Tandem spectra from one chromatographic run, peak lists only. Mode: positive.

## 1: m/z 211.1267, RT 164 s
above 60% of base peak at m/z 138.1040; 211.1271.
25-60% at m/z 70.0320; 98.0310; 114.0646; 154.0515; 183.1296.
5-25% at m/z 72.0115; 86.0659; 127.0617; 155.1323; 166.1016; 194.0989; 195.0736.

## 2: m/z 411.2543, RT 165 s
above 60% of base peak at m/z 153.0800; 215.1223.
25-60% at m/z 169.1129; 181.0778; 197.1102; 298.1648.
5-25% at m/z 70.0321; 98.0678; 112.0849; 141.1152; 154.0829; 170.1166; 216.1258; 299.1686.

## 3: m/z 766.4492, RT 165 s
above 60% of base peak at m/z 766.4493.
25-60% at m/z 129.0774; 399.2541.
5-25% at m/z 169.1129; 197.1106; 268.1531; 368.1859; 400.2571; 465.2423; 536.3176; 564.3128; 565.3157; 635.3518; 764.4349.

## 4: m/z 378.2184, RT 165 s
above 60% of base peak at m/z 120.0546; 244.1512.
25-60% at m/z 155.0595; 183.1297; 337.2148.
5-25% at m/z 70.0318; 127.0613; 129.0777; 147.0898; 226.1396; 245.1538; 252.1207; 304.6804; 365.2093.

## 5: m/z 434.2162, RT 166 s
above 60% of base peak at m/z 263.1257.
25-60% at m/z 110.0439; 129.0772.
5-25% at m/z 70.0320; 84.0498; 120.0547; 166.0401; 176.0986; 226.1028; 244.1146; 251.1361; 264.1288; 355.1528; 434.2163.

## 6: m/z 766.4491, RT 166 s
above 60% of base peak at m/z 764.4329; 766.4477.
25-60% at m/z 129.0773; 399.2539; 763.3375.
5-25% at m/z 155.0593; 169.1130; 197.1105; 244.1512; 268.1535; 564.3138; 568.3078; 635.3506; 699.3376.

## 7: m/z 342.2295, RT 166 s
above 60% of base peak at m/z 229.1389.
25-60% at m/z 70.0319; 86.0657.
5-25% at m/z 183.1294; 199.1622; 230.1420.
below 5% at m/z 142.0986; 211.1272; 231.1523.

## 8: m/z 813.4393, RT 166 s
above 60% of base peak at m/z 244.1145; 312.1813; 528.3005.
25-60% at m/z 183.1304; 211.1278; 217.1024; 318.1551; 440.2450; 529.3029; 597.3238; 813.4291.
5-25% at m/z 294.1705; 414.1935; 598.3281.

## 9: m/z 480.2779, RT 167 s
above 60% of base peak at m/z 155.0592.
25-60% at m/z 86.0656; 120.0547; 127.0614; 183.1299; 215.1224; 337.2146.
5-25% at m/z 70.0321; 129.0776; 136.0512; 169.1129; 244.1512; 252.1196; 272.1476.

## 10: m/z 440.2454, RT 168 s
above 60% of base peak at m/z 70.0316; 244.1148.
25-60% at m/z 86.0660; 110.0438; 120.0550; 129.0774; 147.0529; 167.1333; 169.1129; 183.1299; 199.1263; 215.1219; 227.0872; 357.1727.

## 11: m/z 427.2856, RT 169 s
above 60% of base peak at m/z 215.1223.
25-60% at m/z 169.1128; 183.1298; 211.1270.
5-25% at m/z 70.0318; 86.0657; 116.0442; 155.0594; 185.1454; 197.1102; 216.1254; 217.1178; 310.2014.
below 5% at m/z 212.1304.

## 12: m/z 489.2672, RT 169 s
above 60% of base peak at m/z 245.1140.
25-60% at m/z 233.1131.
5-25% at m/z 70.0317; 116.0442; 120.0548; 136.0515; 183.1297; 211.1270; 217.1166; 229.1389; 244.1147; 246.1170; 261.1096; 279.1217.

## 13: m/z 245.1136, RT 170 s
above 60% of base peak at m/z 154.0514.
25-60% at m/z 120.0547.
5-25% at m/z 70.0319; 98.0309; 103.0257; 153.0438; 155.0547; 172.0917; 217.1170; 245.1136.
below 5% at m/z 121.0581; 125.0450; 131.0241; 148.0528.

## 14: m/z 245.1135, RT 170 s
above 60% of base peak at m/z 154.0514.
25-60% at m/z 120.0547.
5-25% at m/z 70.0319; 98.0310; 103.0259; 153.0434; 155.0547; 172.0916; 217.1167; 245.1140.
below 5% at m/z 121.0580; 126.0530; 131.0244; 148.0530.

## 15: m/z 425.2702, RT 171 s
above 60% of base peak at m/z 169.1128; 183.1298; 211.1269.
25-60% at m/z 70.0319; 116.0439; 197.1102; 215.1222.
5-25% at m/z 86.0656; 155.0591; 170.1158; 184.1329; 212.1300; 310.2018; 312.1816.

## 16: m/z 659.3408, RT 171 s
above 60% of base peak at m/z 245.0992.
5-25% at m/z 217.1171; 246.1026; 268.1524; 392.1749; 489.2308; 490.2338.
below 5% at m/z 70.0319; 171.0926; 218.1202; 387.2318; 415.2275; 657.3224; 659.3393.

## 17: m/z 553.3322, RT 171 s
above 60% of base peak at m/z 229.1392.
25-60% at m/z 212.0860; 553.3328.
5-25% at m/z 70.0319; 167.0608; 183.1302; 184.0887; 211.1272; 230.1422; 309.1352; 325.1766; 326.1653; 343.1886; 440.2450.

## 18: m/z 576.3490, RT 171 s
above 60% of base peak at m/z 183.1299; 211.1270; 223.1391; 251.1361.
25-60% at m/z 110.0439; 326.1977.
5-25% at m/z 116.0441; 178.1140; 212.1302; 224.1422; 229.1387; 252.1389; 461.2824; 576.3490.

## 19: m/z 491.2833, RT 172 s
above 60% of base peak at m/z 229.1391.
25-60% at m/z 136.0516.
5-25% at m/z 70.0319; 230.1422; 235.1289.
below 5% at m/z 137.0549; 183.1298; 236.1321.

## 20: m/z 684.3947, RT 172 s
above 60% of base peak at m/z 230.0980; 243.1194.
25-60% at m/z 356.2099.
5-25% at m/z 86.0657; 213.0701; 215.1225; 231.1010; 244.1224; 329.1726; 357.2130; 427.2865; 455.2820.
below 5% at m/z 133.0360; 185.1457.

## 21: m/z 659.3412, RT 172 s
above 60% of base peak at m/z 245.0994.
5-25% at m/z 70.0320; 217.1171; 246.1028; 268.1526; 392.1758; 489.2312.
below 5% at m/z 169.0765; 171.0927; 218.1206; 316.1560; 387.2328; 415.2279; 490.2344.

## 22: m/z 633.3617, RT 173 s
above 60% of base peak at m/z 183.1299; 211.1270; 292.1177; 293.1024; 633.3612.
25-60% at m/z 310.1293; 314.1606; 339.1938; 520.2741.
5-25% at m/z 70.0320; 86.0657; 242.1344; 247.0939; 452.2818.

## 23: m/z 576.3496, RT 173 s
above 60% of base peak at m/z 183.1299; 211.1272; 223.1395; 251.1360.
25-60% at m/z 110.0439; 326.1975.
5-25% at m/z 116.0439; 178.1139; 224.1427; 229.1394; 244.1145; 252.1390; 461.2817; 576.3492.

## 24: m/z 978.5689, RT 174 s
above 60% of base peak at m/z 978.5678.
25-60% at m/z 244.1147; 735.4424.
5-25% at m/z 426.2295; 440.2460; 539.3179; 707.4462; 736.4453; 976.5588.
below 5% at m/z 245.1172; 441.2491; 511.3218; 523.2863; 622.3576.

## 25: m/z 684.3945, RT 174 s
above 60% of base peak at m/z 230.0981; 243.1194.
25-60% at m/z 356.2106.
5-25% at m/z 70.0317; 86.0657; 155.0592; 171.0562; 213.0705; 215.1223; 231.1007; 244.1200; 326.1974; 357.2125; 455.2822.

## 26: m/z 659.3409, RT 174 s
above 60% of base peak at m/z 245.0996.
25-60% at m/z 217.1167; 657.3231.
5-25% at m/z 70.0314; 86.0658; 129.0775; 155.0590; 171.0556; 189.0681; 226.1029; 244.1147; 246.1030; 268.1519; 489.2296.

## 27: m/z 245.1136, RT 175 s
above 60% of base peak at m/z 120.0548; 154.0516.
5-25% at m/z 70.0319; 98.0310; 103.0260; 121.0581; 153.0437; 155.0543; 172.0917; 217.1168; 245.1143.
below 5% at m/z 111.9998; 126.0534; 137.0466.

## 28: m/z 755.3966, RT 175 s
above 60% of base peak at m/z 212.0860; 229.1392; 440.2458.
25-60% at m/z 244.1146.
5-25% at m/z 70.0319; 86.0656; 167.0608; 184.0888; 213.0888; 230.1423; 343.1887; 441.2489; 527.2444; 755.3962.

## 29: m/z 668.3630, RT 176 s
above 60% of base peak at m/z 229.1393.
25-60% at m/z 212.0862; 440.2460.
5-25% at m/z 167.0609; 184.0890; 195.0585; 201.1060; 213.0890; 230.1425; 309.1375; 326.1617; 343.1892; 441.2492.
below 5% at m/z 70.0320.

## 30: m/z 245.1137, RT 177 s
above 60% of base peak at m/z 120.0546; 154.0514.
25-60% at m/z 98.0311.
5-25% at m/z 70.0320; 103.0260; 121.0582; 153.0437; 155.0542; 172.0915; 217.1165; 245.1137.
below 5% at m/z 125.0448; 126.0533; 137.0468.

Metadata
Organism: Micrococcus sp.
Instrument: impact HD
Material: culture extract of skin isolate
Setting: human skin isolate
Medium: TSB
Extract: SPE HLB, 100% MeOH elution
Dataset: Human Skin Microbiome Isolates
Keywords: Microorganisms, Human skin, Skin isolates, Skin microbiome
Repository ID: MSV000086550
